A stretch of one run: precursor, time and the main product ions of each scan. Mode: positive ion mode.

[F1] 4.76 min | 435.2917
95.0643 | 43
117.0673 | 39
139.0491 | 45
142.1708 | 47
173.0933 | 47
221.0764 | 39
227.0597 | 43
228.1274 | 39
233.0757 | 45
234.0826 | 69
237.1485 | 45
242.0663 | 49
243.1811 | 51
304.1456 | 53
321.1802 | 49
340.6575 | 43
341.2008 | 43
361.1880 | 43
371.2512 | 49
393.1749 | 43
415.2349 | 31
417.2747 | 41
428.3397 | 57
433.1367 | 47
433.1983 | 37
433.2552 | 100

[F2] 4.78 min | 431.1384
105.0343 | 32
127.0361 | 33
162.0690 | 30
166.0286 | 33
171.0253 | 33
177.0523 | 33
201.0948 | 36
234.1241 | 30
243.0572 | 48
257.1576 | 32
258.0766 | 36
271.0541 | 32
272.0424 | 36
282.1259 | 34
289.0648 | 53
296.0340 | 34
303.0579 | 34
311.0564 | 51
327.0555 | 58
329.0609 | 38
341.0222 | 44
342.0707 | 45
343.0486 | 45
345.0599 | 68
346.0630 | 41
347.1391 | 32
355.0482 | 34
357.0579 | 70
368.0556 | 37
372.0522 | 40
373.0490 | 49
386.0650 | 56
387.0737 | 100
388.9877 | 33
401.0789 | 33
403.1072 | 32

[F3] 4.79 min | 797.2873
99.0461 | 9
105.0649 | 8
124.0844 | 7
133.0645 | 9
175.0976 | 9
183.1171 | 7
192.1107 | 8
200.1234 | 8
215.0275 | 8
255.0292 | 8
267.1155 | 9
277.1920 | 7
299.1149 | 7
301.0918 | 10
363.2617 | 8
365.1364 | 100
366.1415 | 18
367.1371 | 19
372.2058 | 8
408.2421 | 9
425.0842 | 13
440.1056 | 7
449.9322 | 7
452.7749 | 8
453.3038 | 8
455.1314 | 48
456.1332 | 11
473.1403 | 7
475.2444 | 7
485.7647 | 8
492.0819 | 7
515.0031 | 7
570.3215 | 9
639.3687 | 8
747.2206 | 8
794.4265 | 7

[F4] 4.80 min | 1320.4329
145.0897 | 2
162.1349 | 2
171.0852 | 2
211.1510 | 2
279.1086 | 2
293.1890 | 2
302.1277 | 2
311.8918 | 2
325.2981 | 2
333.2021 | 2
339.1659 | 2
425.0809 | 27
426.0869 | 4
427.0948 | 2
429.1139 | 2
439.1010 | 2
440.1053 | 29
441.1107 | 7
442.1088 | 2
453.1141 | 2
455.1313 | 100
455.3592 | 2
456.1329 | 22
457.1318 | 5
473.1753 | 2
493.1940 | 2
729.6461 | 2
738.3937 | 2
805.2616 | 2
838.9557 | 2
857.2809 | 2
859.5352 | 2
887.2767 | 46
888.2782 | 29
889.2701 | 10
890.2817 | 5

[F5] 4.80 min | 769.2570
95.0528 | 4
121.1021 | 6
123.0611 | 6
144.0880 | 5
146.1093 | 6
149.0559 | 5
155.0868 | 4
167.0884 | 4
196.1244 | 5
227.1323 | 4
233.1183 | 6
245.1509 | 5
258.1662 | 6
288.2871 | 7
311.0848 | 4
335.2193 | 100
336.2256 | 41
337.1030 | 44
338.1070 | 14
341.2047 | 9
348.2181 | 5
358.0889 | 6
367.1828 | 5
383.0699 | 5
393.1948 | 5
408.2341 | 5
425.0831 | 15
441.1132 | 5
455.0071 | 5
455.1305 | 62
456.1350 | 20
520.3045 | 5
525.6240 | 6
557.3486 | 5
615.8160 | 6
765.4882 | 5

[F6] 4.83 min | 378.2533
101.0596 | 9
106.0782 | 5
111.0444 | 9
116.0833 | 4
129.0540 | 7
129.0913 | 100
137.9873 | 5
146.0925 | 4
147.0616 | 6
147.1017 | 6
149.0851 | 4
149.1288 | 4
159.1163 | 5
166.9780 | 4
170.9214 | 5
171.1372 | 4
179.1087 | 5
193.0880 | 4
197.1199 | 7
209.1385 | 4
215.0859 | 4
215.1272 | 62
225.1764 | 5
257.1411 | 9
274.2046 | 4
279.0688 | 4
301.2002 | 16
302.2142 | 6
311.2357 | 4
343.2095 | 58
344.2137 | 5
345.2109 | 6
346.1770 | 5
361.2233 | 29
362.2218 | 9
364.2819 | 9

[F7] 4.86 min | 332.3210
98.9837 | 22
105.0331 | 37
143.0684 | 19
149.0604 | 100
150.0652 | 17
155.1027 | 42
185.1237 | 28
193.1068 | 26
240.0630 | 21
255.0038 | 19
270.2789 | 47
271.2332 | 20
271.2626 | 19
272.1114 | 21
272.2885 | 20
294.1566 | 23
320.2003 | 19
324.1839 | 19
326.1665 | 23

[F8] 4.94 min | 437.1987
123.1163 | 7
135.0788 | 8
184.0811 | 7
194.9457 | 7
234.1521 | 7
239.1538 | 6
247.1410 | 7
283.1790 | 8
293.2164 | 8
305.1939 | 8
318.1271 | 8
321.1840 | 8
379.2003 | 7
387.1942 | 11
435.2411 | 8
435.2730 | 17
437.1928 | 100

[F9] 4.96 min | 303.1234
113.0953 | 7
141.0519 | 6
143.0739 | 7
161.0835 | 7
165.0925 | 8
175.0582 | 7
176.1093 | 7
213.1571 | 7
258.1120 | 7
267.1916 | 9
285.2740 | 6
301.1334 | 4
301.1628 | 4
303.1204 | 100

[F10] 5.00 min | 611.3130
115.0574 | 6
126.0433 | 8
138.1369 | 5
139.0802 | 5
175.1451 | 6
189.1244 | 5
192.0420 | 5
193.0849 | 5
215.1283 | 5
228.1248 | 5
229.0867 | 5
231.0771 | 7
233.0791 | 5
234.0453 | 5
249.0922 | 5
253.0742 | 5
261.1132 | 5
279.0856 | 6
294.1944 | 5
307.1596 | 7
319.2488 | 5
337.0969 | 7
339.2064 | 6
349.1873 | 5
389.2313 | 5
400.6576 | 5
401.2428 | 5
404.2296 | 5
406.2203 | 5
454.2148 | 5
487.1289 | 5
571.2862 | 5
574.3343 | 5
597.3448 | 6
609.3289 | 6
611.3039 | 100

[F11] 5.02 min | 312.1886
105.0309 | 18
118.0731 | 11
137.0616 | 9
137.0942 | 15
149.0574 | 20
163.1516 | 10
182.1038 | 10
203.1781 | 11
205.1525 | 9
215.1004 | 9
221.1017 | 9
225.1116 | 8
239.1460 | 9
241.0251 | 12
248.0013 | 10
252.2050 | 9
254.9816 | 10
274.1255 | 10
275.2040 | 9
277.2120 | 9
287.2686 | 9
293.2027 | 10
312.1853 | 100

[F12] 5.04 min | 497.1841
122.0641 | 9
124.0822 | 9
132.9590 | 8
133.0897 | 9
149.0607 | 8
164.1461 | 10
165.1257 | 7
170.1088 | 8
171.1294 | 7
197.1337 | 8
213.0815 | 8
227.0688 | 7
233.0789 | 7
233.1852 | 7
253.1088 | 7
256.0558 | 8
261.1092 | 13
298.0980 | 8
301.1574 | 7
331.2200 | 8
337.1030 | 8
339.9170 | 8
366.1337 | 9
381.0972 | 6
387.1080 | 8
390.1298 | 8
391.1397 | 9
399.6631 | 8
401.2983 | 7
436.3308 | 8
478.9879 | 8
483.2922 | 7
495.2538 | 16
495.2968 | 5
497.1770 | 100

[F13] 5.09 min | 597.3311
95.0837 | 3
107.0879 | 5
113.0572 | 3
160.1134 | 4
165.9698 | 4
171.0825 | 4
171.1011 | 3
193.1123 | 3
213.0694 | 3
227.1346 | 3
228.1305 | 5
237.1180 | 4
252.1039 | 3
253.1530 | 3
273.1848 | 4
296.0863 | 3
351.1439 | 3
355.1641 | 4
357.2449 | 4
385.2676 | 3
409.2027 | 3
417.2667 | 4
441.2128 | 4
442.6869 | 3
447.2288 | 4
492.2715 | 4
497.1934 | 4
511.1750 | 4
513.3079 | 3
514.1055 | 3
559.3467 | 6
583.3090 | 3
594.4926 | 4
595.1909 | 4
595.3487 | 10
597.3235 | 100

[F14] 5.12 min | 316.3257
100.1095 | 5
105.0319 | 11
106.0801 | 5
149.0613 | 27
150.0604 | 8
151.0431 | 5
165.1230 | 6
170.0569 | 4
177.0868 | 5
185.0587 | 6
213.9064 | 5
217.1931 | 5
229.1105 | 7
230.1590 | 5
239.1705 | 5
243.2088 | 4
258.1278 | 5
278.2124 | 4
279.2364 | 7
281.1947 | 3
287.1270 | 5
288.1419 | 5
300.2832 | 7
316.3219 | 100

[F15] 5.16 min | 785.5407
105.0751 | 3
119.0862 | 3
121.1061 | 3
171.1190 | 3
175.1134 | 3
211.2066 | 5
227.0329 | 3
239.0415 | 3
255.1721 | 3
267.2110 | 3
268.2636 | 99
269.2677 | 22
270.2737 | 3
281.1351 | 5
309.2082 | 3
311.1796 | 3
335.2485 | 3
359.2261 | 3
365.1361 | 3
367.2226 | 3
369.1580 | 3
369.3080 | 4
371.3270 | 100
372.2257 | 3
372.3327 | 19
373.3348 | 7
381.6665 | 3
398.6621 | 3
437.1933 | 6
438.1825 | 4
440.2016 | 3
444.1859 | 3
511.2156 | 3
570.8012 | 3
653.3751 | 3
779.0023 | 3

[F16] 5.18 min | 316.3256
93.0706 | 4
105.0328 | 5
106.0832 | 2
122.1041 | 3
149.0590 | 17
150.0617 | 5
195.0928 | 2
221.2200 | 3
234.0451 | 3
240.1092 | 3
245.2256 | 3
270.1472 | 3
279.2309 | 7
282.2095 | 3
283.1287 | 3
284.1231 | 3
292.1006 | 2
297.2884 | 3
314.1289 | 3
316.3212 | 100

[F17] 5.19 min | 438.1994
101.0566 | 15
117.0535 | 17
119.0841 | 21
121.0273 | 15
155.9968 | 17
173.1326 | 18
289.2094 | 20
306.1427 | 16
379.1150 | 16
416.1819 | 15
417.2766 | 29
418.2762 | 13
435.2120 | 11
435.2908 | 24
436.2927 | 47
438.1965 | 100

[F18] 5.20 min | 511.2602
107.0858 | 12
125.9382 | 8
129.0923 | 100
144.0784 | 13
147.1076 | 11
153.0877 | 8
173.1404 | 8
175.0054 | 18
182.1090 | 8
185.1155 | 8
193.0146 | 80
193.1592 | 10
194.0191 | 9
211.0184 | 8
218.1405 | 9
261.0773 | 26
279.0853 | 44
289.2160 | 8
294.2451 | 9
358.1150 | 10
365.1604 | 30
370.1678 | 9
388.2939 | 10
399.7065 | 9
404.8105 | 9
409.2990 | 10
411.2320 | 12
412.1517 | 8
417.2450 | 9
423.1912 | 8
453.2867 | 8
457.2063 | 10
486.8275 | 8
493.2425 | 31
500.2434 | 9
509.3443 | 8

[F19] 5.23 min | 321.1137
91.0531 | 4
103.0530 | 3
115.0552 | 3
123.0434 | 4
128.9864 | 3
131.0828 | 6
133.0653 | 6
141.0707 | 3
145.0633 | 3
151.0753 | 7
161.0604 | 3
164.0823 | 4
173.0881 | 3
176.0830 | 6
177.0896 | 14
191.1035 | 4
193.0902 | 4
215.0988 | 3
217.1170 | 4
225.0808 | 3
243.1471 | 5
243.9756 | 3
259.1670 | 3
263.1187 | 4
281.1050 | 4
283.0584 | 3
293.0596 | 3
295.1805 | 4
299.1526 | 3
299.1801 | 3
306.1635 | 3
316.0699 | 3
319.0638 | 3
319.1509 | 4
319.1920 | 7
321.1090 | 100

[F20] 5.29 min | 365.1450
121.0120 | 33
122.1058 | 29
151.1140 | 75
161.1339 | 48
192.0942 | 32
207.1049 | 30
211.0981 | 30
215.1528 | 29
228.0074 | 36
233.1183 | 28
243.1005 | 29
249.1467 | 25
249.1955 | 30
265.1415 | 33
293.2026 | 29
303.2241 | 35
306.1705 | 32
310.2438 | 36
318.1588 | 38
329.2429 | 22
349.2465 | 41
350.3360 | 28
351.1812 | 29
363.2140 | 100

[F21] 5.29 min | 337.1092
94.0668 | 6
123.1162 | 5
139.1058 | 5
156.0241 | 6
165.0873 | 5
179.0713 | 5
181.1258 | 5
197.0080 | 6
202.0179 | 5
222.1139 | 6
240.1897 | 5
277.2119 | 5
296.1377 | 6
315.1128 | 5
335.1356 | 5
335.1883 | 9
335.2214 | 31
337.1044 | 100

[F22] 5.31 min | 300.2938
107.0819 | 7
115.9613 | 6
128.0354 | 6
143.1065 | 6
149.0948 | 8
154.9211 | 7
163.0718 | 5
164.0596 | 6
175.0740 | 8
177.0922 | 6
182.1039 | 6
213.0555 | 6
214.0957 | 6
239.2310 | 5
243.1039 | 7
252.2672 | 11
257.2480 | 10
261.1136 | 6
263.1641 | 6
264.2697 | 5
265.1837 | 8
281.2200 | 7
282.2794 | 100
282.3266 | 7
283.2796 | 16
298.1874 | 6

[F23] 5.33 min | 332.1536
105.0336 | 24
106.0381 | 2
149.0601 | 100
150.0641 | 12

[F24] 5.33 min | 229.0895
95.0470 | 67
105.0341 | 100
108.0179 | 26
116.9288 | 19
123.0479 | 23
149.0595 | 19
150.9821 | 20
151.0385 | 89
152.0469 | 19
159.1438 | 22
164.9820 | 27
167.0679 | 22
181.1258 | 18
197.0053 | 20
204.9646 | 21
215.0304 | 23
219.0401 | 27

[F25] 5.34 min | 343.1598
105.0333 | 100
135.1204 | 10
143.1065 | 9
149.0579 | 52
150.0642 | 10
150.9847 | 20
152.9840 | 7
154.9779 | 8
162.9805 | 13
163.0754 | 34
164.0807 | 13
167.1064 | 8
169.0912 | 8
171.1034 | 10
174.9845 | 8
181.1633 | 10
191.0073 | 8
214.9896 | 8
235.1322 | 8
240.2264 | 8
262.9898 | 8
265.0169 | 25
267.0175 | 22
269.0150 | 11
273.1554 | 8
281.0288 | 12
283.0265 | 53
284.0275 | 8
285.0277 | 19
287.0190 | 13
287.1844 | 8
289.2129 | 13
309.2047 | 8
324.1088 | 8
327.0784 | 11
341.1171 | 10

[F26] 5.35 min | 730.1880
97.0656 | 7
105.0351 | 27
117.0706 | 8
121.0338 | 8
129.0665 | 7
149.0594 | 23
160.9892 | 18
164.9799 | 8
179.0003 | 17
189.0944 | 8
197.0119 | 8
209.1173 | 7
215.0208 | 19
221.0011 | 8
224.0112 | 8
240.0629 | 8
245.0698 | 7
260.0446 | 8
281.1749 | 8
307.2044 | 7
334.0989 | 9
345.0621 | 7
393.2208 | 7
412.1921 | 11
413.2665 | 15
416.0657 | 79
417.0647 | 23
418.0737 | 8
423.9523 | 8
434.0753 | 100
435.0809 | 19
435.2057 | 8
436.0768 | 10
444.6675 | 8
575.3270 | 8
726.5716 | 13

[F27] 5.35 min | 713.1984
91.0545 | 9
109.0970 | 7
134.9978 | 7
149.0573 | 20
160.9916 | 16
178.9987 | 26
197.0079 | 12
205.0527 | 8
211.1616 | 8
249.0461 | 16
255.1688 | 7
265.0766 | 7
267.0569 | 16
268.0564 | 7
318.1835 | 10
339.1107 | 7
342.8297 | 8
350.7192 | 11
357.0887 | 8
371.0790 | 12
372.0905 | 7
399.0737 | 100
400.0764 | 17
401.0776 | 12
417.0298 | 7
417.0816 | 31
418.0841 | 10
419.0867 | 8
469.0707 | 8
481.3488 | 8
555.0788 | 9
556.2177 | 7
557.1511 | 7
618.2800 | 8
678.3633 | 7
710.4243 | 12

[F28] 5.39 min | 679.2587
110.0607 | 8
115.0829 | 8
133.0851 | 9
147.0793 | 10
149.0938 | 10
153.1001 | 8
159.1187 | 9
168.0354 | 8
168.1102 | 9
223.1373 | 9
247.1409 | 8
264.1227 | 9
278.1561 | 9
285.0656 | 8
299.1182 | 8
315.1212 | 9
334.0991 | 8
337.1046 | 64
338.1097 | 20
351.1848 | 8
353.0706 | 8
361.1956 | 9
365.1354 | 100
366.1364 | 45
366.3108 | 8
367.0837 | 9
367.1390 | 18
367.1993 | 8
401.2105 | 15
493.2645 | 9
538.1459 | 8
638.3233 | 11
661.3625 | 8
664.4338 | 9
672.4783 | 9
676.4541 | 14

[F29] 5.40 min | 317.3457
104.8917 | 2
105.0338 | 28
105.0730 | 1
106.0373 | 4
107.0427 | 1
129.0925 | 1
135.0787 | 1
149.0599 | 100
150.0283 | 1
150.0629 | 24
151.0664 | 2
158.0946 | 2
160.0178 | 2
163.1008 | 2
179.0979 | 2
183.1219 | 2
183.2188 | 1
189.1680 | 2
190.9633 | 2
219.1401 | 2
229.1225 | 1
255.1816 | 1
269.2394 | 1
274.0695 | 1
279.1568 | 1
279.2181 | 2
281.1150 | 1
281.2122 | 2
298.3160 | 1
301.2144 | 1
315.1975 | 1

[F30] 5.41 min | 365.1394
105.0323 | 5
109.0638 | 6
137.0965 | 5
174.9844 | 8
184.9722 | 6
217.1609 | 5
235.0981 | 6
238.2305 | 6
255.0990 | 6
258.1310 | 8
263.0833 | 5
347.2181 | 5
349.3393 | 6
363.1530 | 12
363.2058 | 4
363.2578 | 5
365.1359 | 100

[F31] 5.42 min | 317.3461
104.9589 | 2
105.0337 | 20
106.0359 | 6
106.0822 | 3
112.9156 | 2
121.1056 | 3
141.1273 | 3
141.1628 | 3
147.1130 | 3
149.0597 | 100
149.1369 | 3
150.0380 | 3
150.0622 | 23
151.0676 | 3
151.1139 | 4
163.0525 | 3
175.1501 | 6
179.1420 | 5
181.1551 | 3
190.1838 | 2
217.1491 | 2
226.2157 | 3
237.0597 | 3
245.2376 | 2
253.2509 | 2
254.2455 | 3
262.2261 | 3
263.2370 | 9
268.7861 | 3
273.8884 | 3
281.2484 | 3
285.2233 | 3
299.2546 | 3
301.8581 | 3
314.2064 | 3
315.1468 | 4

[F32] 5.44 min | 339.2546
105.0343 | 3
121.0995 | 1
129.9660 | 1
141.9572 | 3
147.0721 | 1
153.0952 | 1
163.0831 | 1
165.0873 | 1
165.1308 | 1
167.1450 | 1
174.9871 | 1
177.0907 | 1
177.1265 | 1
182.9633 | 1
187.1472 | 1
201.0216 | 2
206.0933 | 1
208.0903 | 1
212.0843 | 2
221.1017 | 2
230.0938 | 1
258.1598 | 2
265.1354 | 1
275.1219 | 1
275.2426 | 1
277.2152 | 2
281.1218 | 2
283.1455 | 2
287.1271 | 1
297.1279 | 1
311.0603 | 1
318.7266 | 1
337.0492 | 2
337.1040 | 100
337.1961 | 2
337.2340 | 2

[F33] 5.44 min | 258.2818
93.0610 | 6
103.0793 | 5
111.0432 | 6
124.0534 | 5
128.0668 | 5
131.1108 | 4
163.0733 | 13
164.0773 | 6
166.0654 | 4
167.0767 | 5
168.0690 | 5
171.1190 | 5
201.0808 | 4
201.1930 | 4
240.2652 | 4
241.2937 | 4
256.2549 | 3
258.2793 | 100

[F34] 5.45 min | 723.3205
95.0850 | 4
106.0884 | 4
109.0660 | 6
127.0832 | 3
141.0659 | 3
144.0928 | 3
155.0868 | 7
159.1162 | 3
173.1326 | 4
197.1338 | 3
223.1730 | 3
239.1337 | 3
259.0774 | 3
271.1743 | 5
282.2362 | 5
283.0786 | 3
296.1446 | 3
335.2151 | 6
337.1048 | 100
338.1087 | 15
339.1055 | 6
339.2494 | 8
345.2062 | 5
346.2018 | 6
353.0765 | 3
357.2693 | 3
384.2109 | 3
390.2319 | 4
409.1978 | 6
465.2453 | 5
531.2730 | 3
533.2729 | 3
645.3100 | 4
646.3259 | 5
680.4315 | 4
719.3732 | 4

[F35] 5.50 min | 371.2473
109.1034 | 11
111.0768 | 6
127.1100 | 19
129.0672 | 6
130.0487 | 6
133.1059 | 7
140.1137 | 7
143.1066 | 7
147.0723 | 7
149.0608 | 6
151.0799 | 6
153.0904 | 6
161.1341 | 6
163.0832 | 7
171.1016 | 14
178.9997 | 6
181.1179 | 6
189.1120 | 16
190.1175 | 6
211.1041 | 6
223.2059 | 6
227.1377 | 9
228.1338 | 11
230.1140 | 6
241.1426 | 6
279.2318 | 8
295.2423 | 6
299.1186 | 6
311.1254 | 7
350.1131 | 6
352.2517 | 10
355.2141 | 9
360.2068 | 7
369.2820 | 6
369.3197 | 6
371.2425 | 100

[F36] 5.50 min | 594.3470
116.0791 | 7
132.0871 | 7
141.0496 | 6
145.0970 | 6
184.1055 | 8
188.9768 | 7
189.1245 | 7
191.0322 | 7
209.1243 | 7
238.1572 | 6
259.1161 | 6
259.2089 | 8
260.9820 | 7
283.1902 | 8
289.2198 | 7
311.1274 | 39
312.1289 | 10
329.1357 | 8
335.1704 | 5
335.2198 | 6
337.1051 | 100
337.2341 | 6
338.1034 | 26
339.1097 | 8
340.1738 | 7
340.2912 | 15
346.9026 | 7
383.2804 | 7
515.2878 | 6
531.0490 | 7
543.3060 | 6
556.2701 | 7
559.3568 | 7
573.4171 | 7
578.3696 | 7
591.3898 | 6

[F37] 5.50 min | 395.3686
88.9832 | 7
105.0324 | 8
111.1187 | 8
133.0898 | 6
136.9221 | 5
197.1999 | 5
198.1878 | 10
209.1156 | 5
221.1581 | 5
223.2177 | 6
272.0133 | 8
289.2165 | 6
298.0570 | 5
301.0921 | 7
311.1323 | 6
338.2514 | 6
341.2491 | 8
360.6937 | 7
362.1413 | 5
364.2556 | 5
378.2062 | 5
378.3502 | 6
381.2675 | 4
393.2592 | 15
395.3633 | 100

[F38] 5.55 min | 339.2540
111.0808 | 8
141.9599 | 7
163.0761 | 9
179.0739 | 7
185.0262 | 9
212.0853 | 6
254.0141 | 7
265.2482 | 8
279.1956 | 12
293.1787 | 8
305.1148 | 8
317.1833 | 6
323.2322 | 8
330.9449 | 10
337.1031 | 100
337.2386 | 8
339.2495 | 53

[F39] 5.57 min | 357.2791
97.0656 | 7
101.0716 | 12
105.0341 | 11
111.1187 | 6
124.0799 | 7
128.0780 | 6
129.0658 | 30
130.0496 | 100
130.0687 | 19
131.0533 | 8
147.0772 | 83
148.0795 | 12
151.1433 | 8
161.1011 | 6
162.0791 | 7
163.0744 | 75
167.1038 | 8
197.1197 | 7
209.1499 | 7
211.2030 | 29
222.1583 | 6
225.0629 | 6
228.2298 | 15
244.2210 | 6
245.2300 | 16
249.8079 | 7
259.0198 | 6
262.1811 | 7
263.0833 | 6
263.2346 | 10
265.2386 | 7
296.1821 | 8
317.1312 | 7
338.2889 | 7
340.2506 | 16
349.3096 | 6

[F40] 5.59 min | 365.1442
109.0992 | 3
125.0030 | 4
141.0849 | 4
186.9379 | 3
191.1049 | 4
243.0984 | 7
244.1061 | 3
267.9069 | 4
295.0917 | 4
349.1574 | 3
358.3825 | 3
363.1571 | 100
363.3110 | 4

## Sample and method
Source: Homo sapiens
Acquired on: maXis
Preparation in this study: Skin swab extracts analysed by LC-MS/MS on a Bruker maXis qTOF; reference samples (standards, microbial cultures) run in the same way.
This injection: material: skin swab
Project: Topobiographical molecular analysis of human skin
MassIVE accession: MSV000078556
